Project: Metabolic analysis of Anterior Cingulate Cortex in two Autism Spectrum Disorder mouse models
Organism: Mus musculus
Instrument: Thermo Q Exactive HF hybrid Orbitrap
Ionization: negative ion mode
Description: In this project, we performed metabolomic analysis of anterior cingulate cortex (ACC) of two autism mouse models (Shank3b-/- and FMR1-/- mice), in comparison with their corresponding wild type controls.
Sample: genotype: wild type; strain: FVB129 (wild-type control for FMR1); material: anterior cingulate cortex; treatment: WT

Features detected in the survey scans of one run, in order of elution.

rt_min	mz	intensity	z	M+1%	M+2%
16.21	604.4314	1.8e5	-	-	-
16.21	165.0414	1.8e5	-	-	-
16.21	1297.7730	1.5e5	1	68	-
16.21	865.6169	1.3e5	-	-	-
16.21	533.4077	1.3e5	-	-	-
16.21	925.5776	1.1e5	1	87	-
16.21	838.6428	1.0e5	-	-	-
16.21	793.5056	9.9e4	-	-	-
16.21	585.3799	9.0e4	-	-	-
16.21	848.5653	8.5e4	-	-	-
16.21	407.2479	8.3e4	-	-	-
16.21	180.0387	8.1e4	-	-	-
16.21	169.0151	8.0e4	-	-	-
16.21	757.3916	7.9e4	-	-	-
16.21	835.3671	7.8e4	-	-	-
16.21	288.9880	7.0e4	-	-	-
16.22	349.2242	4.2e5	-	-	-
16.22	653.4135	3.3e5	1	49	-
16.22	713.3790	2.1e5	1	60	39
16.22	990.5425	2.0e5	-	-	-
16.22	701.4195	1.7e5	-	-	-
16.22	591.4134	1.7e5	-	-	-
16.22	429.1980	1.5e5	-	-	-
16.22	619.4446	1.5e5	-	-	-
16.22	297.0479	1.4e5	-	-	-
16.22	771.3506	1.4e5	-	-	-
16.22	711.4390	1.1e5	-	-	-
16.22	813.5133	9.0e4	-	-	-
16.24	149.0095	1.7e5	-	-	-
16.24	338.2080	1.5e5	-	-	-
16.24	260.9564	1.5e5	-	-	-
16.24	392.2351	1.4e5	-	-	-
16.24	610.4011	1.2e5	-	-	-
16.24	457.2347	1.2e5	-	-	-
16.24	757.4427	1.1e5	-	-	-
16.24	1003.5557	1.0e5	-	-	-
16.24	782.4999	9.6e4	-	-	-
16.24	204.1246	9.5e4	-	-	-
16.24	887.5711	9.3e4	-	-	-
16.24	807.5042	7.9e4	-	-	-
16.24	786.6034	7.5e4	-	-	-
16.26	874.4722	2.6e5	1	61	-
16.26	896.5667	1.9e5	-	-	-
16.26	884.6823	1.3e5	1	60	-
16.26	1297.2714	1.1e5	-	-	-
16.27	312.2915	3.7e5	-	-	-
16.27	822.5320	3.4e5	-	-	-
16.27	824.6638	2.9e5	1	54	-
16.27	701.5112	2.4e5	1	47	-
16.27	872.5712	2.3e5	1	50	-
16.27	989.5401	2.2e5	-	-	-
16.27	773.6185	1.7e5	1	63	-
16.27	706.6361	1.4e5	-	-	-
16.27	646.6156	1.3e5	-	-	-
16.27	866.6145	9.4e4	-	-	-
16.27	622.4450	9.3e4	-	-	-
16.27	826.4903	8.4e4	-	-	-
16.29	778.5073	4.6e5	1	48	-
16.29	832.3261	3.7e5	1	35	-
16.29	822.5754	1.2e5	-	-	-
16.29	972.5848	1.1e5	-	-	-
16.29	818.1857	1.1e5	-	-	-
16.29	453.1995	8.9e4	-	-	-
16.29	1061.5253	8.5e4	1	105	-
16.29	1004.5560	8.3e4	-	-	-
16.29	335.3211	7.8e4	-	-	-
16.30	838.5372	3.0e5	-	-	-
16.30	232.0049	1.9e5	-	-	-
16.30	818.6842	1.8e5	-	-	-
16.30	832.6096	1.6e5	-	-	-
16.30	796.6337	1.5e5	-	-	-
16.30	302.2875	8.5e4	-	-	-
16.30	864.5053	7.4e4	-	-	-
16.32	798.5301	2.7e5	1	42	-
16.32	181.0350	2.7e5	-	-	-
16.32	754.5048	1.5e5	-	-	-
16.32	836.5069	1.4e5	-	-	-
16.32	325.3119	1.3e5	-	-	-
16.32	814.5619	1.2e5	-	-	-
16.32	723.4989	8.5e4	-	-	-
16.34	854.5962	2.6e5	1	48	-
16.34	115.9230	1.8e5	-	-	-
16.34	313.0793	1.2e5	-	-	-
16.34	844.5659	1.0e5	-	-	-
16.34	914.5776	9.1e4	-	-	-
16.35	115.9445	1.3e5	-	-	-
16.35	124.0119	1.2e5	-	-	-
16.35	746.5127	1.2e5	-	-	-
16.35	772.3520	8.0e4	-	-	-
16.37	940.5395	9.3e4	-	-	-
16.37	982.6027	7.4e4	-	-	-
16.38	983.5484	2.0e5	1	84	51
16.38	804.5203	1.9e5	1	66	-
16.38	648.3321	1.2e5	-	-	-
16.38	663.4522	9.9e4	-	-	-
16.38	208.9220	8.5e4	-	-	-
16.38	173.9552	7.6e4	-	-	-
16.38	154.0153	7.5e4	-	-	-
16.40	694.4738	3.1e5	-	-	-
16.40	608.5256	1.4e5	-	-	-
16.40	115.8986	1.4e5	-	-	-
16.40	930.4901	1.2e5	1	75	-
16.40	898.5816	1.0e5	1	56	-
16.40	745.5061	8.2e4	-	-	-
16.40	874.5802	8.2e4	-	-	-
16.41	598.4988	2.3e5	1	43	34
16.41	588.5186	2.0e5	1	54	-
16.41	812.5470	1.4e5	-	-	-
16.41	760.4918	1.2e5	-	-	-
16.41	625.5175	1.1e5	-	-	-
16.41	819.5249	9.7e4	-	-	-
16.41	662.4478	8.8e4	-	-	-
16.41	115.9259	7.7e4	-	-	-
16.43	832.5162	4.6e5	1	62	-
16.43	780.5200	1.7e5	-	-	-
16.45	343.1410	1.5e5	-	-	-
16.45	435.1341	1.2e5	-	-	-
16.45	802.9480	9.6e4	-	-	-
16.46	850.5830	5.3e5	-	-	-
16.46	585.3306	1.6e5	-	-	-
16.46	351.3274	1.0e5	-	-	-
16.46	930.9897	9.3e4	-	-	-
16.48	649.5544	3.3e5	1	46	-
16.48	772.4362	1.7e5	-	-	-
16.48	742.5860	1.1e5	-	-	-
16.48	115.9250	8.6e4	-	-	-
16.48	681.4233	8.5e4	-	-	-
16.48	890.5933	7.8e4	-	-	-
16.48	749.4329	7.4e4	-	-	-
16.49	761.5834	3.2e5	1	39	-
16.49	801.9447	1.7e5	-	-	-
16.49	725.5156	9.7e4	-	-	-
16.49	841.5377	9.7e4	1	61	-
16.49	180.9958	9.4e4	-	-	-
16.51	764.5489	3.2e5	1	46	-
16.51	826.6800	3.0e5	1	55	-
16.51	714.5099	1.7e5	1	49	-
16.51	830.5945	1.6e5	-	-	-
16.51	445.2403	1.4e5	-	-	-
16.51	886.7007	1.2e5	-	-	-
16.51	770.5706	1.1e5	-	-	-
16.53	771.9333	1.9e5	-	-	-
16.53	936.5097	1.3e5	1	58	-
16.53	753.5630	1.3e5	-	-	-
16.53	268.0134	1.1e5	-	-	-
16.53	751.4602	1.0e5	-	-	-
16.53	282.0292	7.0e4	-	-	-
16.54	836.5457	4.7e5	1	47	-
16.54	768.5579	2.4e5	1	59	-
16.54	840.5335	2.0e5	-	-	-
16.54	802.4446	1.5e5	-	-	-
16.54	216.1445	1.1e5	-	-	-
16.54	946.5821	8.5e4	-	-	-
16.56	794.4999	1.3e5	-	-	-
16.56	831.5970	7.6e4	-	-	-
16.57	978.5718	1.3e5	-	-	-
16.59	917.5422	3.2e5	1	50	19
16.59	808.5128	1.3e5	1	45	-
16.59	269.0098	9.3e4	-	-	-
16.59	889.6299	8.8e4	-	-	-
16.60	444.2439	1.6e5	-	-	-
16.60	281.0299	9.8e4	-	-	-
16.60	225.0027	8.9e4	-	-	-
16.60	901.5460	8.4e4	1	74	-
16.60	206.9813	8.4e4	-	-	-
16.60	179.0001	7.4e4	-	-	-
16.62	118.9246	4.6e5	-	-	-
16.62	806.5353	3.4e5	1	56	-
16.62	795.5197	2.2e5	1	71	-
16.62	324.0407	1.1e5	-	-	-
16.62	280.0334	9.9e4	-	-	-
16.62	488.2510	9.9e4	-	-	-
16.62	876.5967	9.3e4	-	-	-
16.63	865.5081	5.8e5	1	81	-
16.63	798.5319	4.2e5	1	49	-
16.63	788.5473	3.4e5	1	49	-
16.63	894.6271	2.1e5	1	62	-
16.63	888.6263	1.5e5	-	-	-
16.63	872.6416	1.1e5	-	-	-
16.63	110.9762	9.6e4	-	-	-
16.63	163.0049	9.0e4	-	-	-
16.63	325.0370	8.5e4	-	-	-
16.63	873.5719	8.2e4	-	-	-
16.65	702.5464	1.6e5	1	48	-
16.65	810.5292	7.4e4	-	-	-
16.65	312.0207	6.8e4	-	-	-
16.68	782.5366	2.0e5	1	55	-
16.68	850.5246	1.5e5	1	60	-
16.69	339.3275	3.7e5	1	26	-
16.69	832.5723	2.4e5	1	51	-
16.69	675.5700	1.1e5	-	-	-
16.69	645.4517	8.4e4	-	-	-
16.71	806.5560	2.1e5	-	-	-
16.71	216.8543	1.9e5	-	-	-
16.71	163.8408	1.7e5	-	-	-
16.71	165.8378	1.6e5	-	-	-
16.71	267.0142	1.4e5	-	-	-
16.71	1090.9861	1.3e5	2	109	-
16.71	162.9317	6.9e4	-	-	-
16.72	841.5047	1.0e5	1	69	-
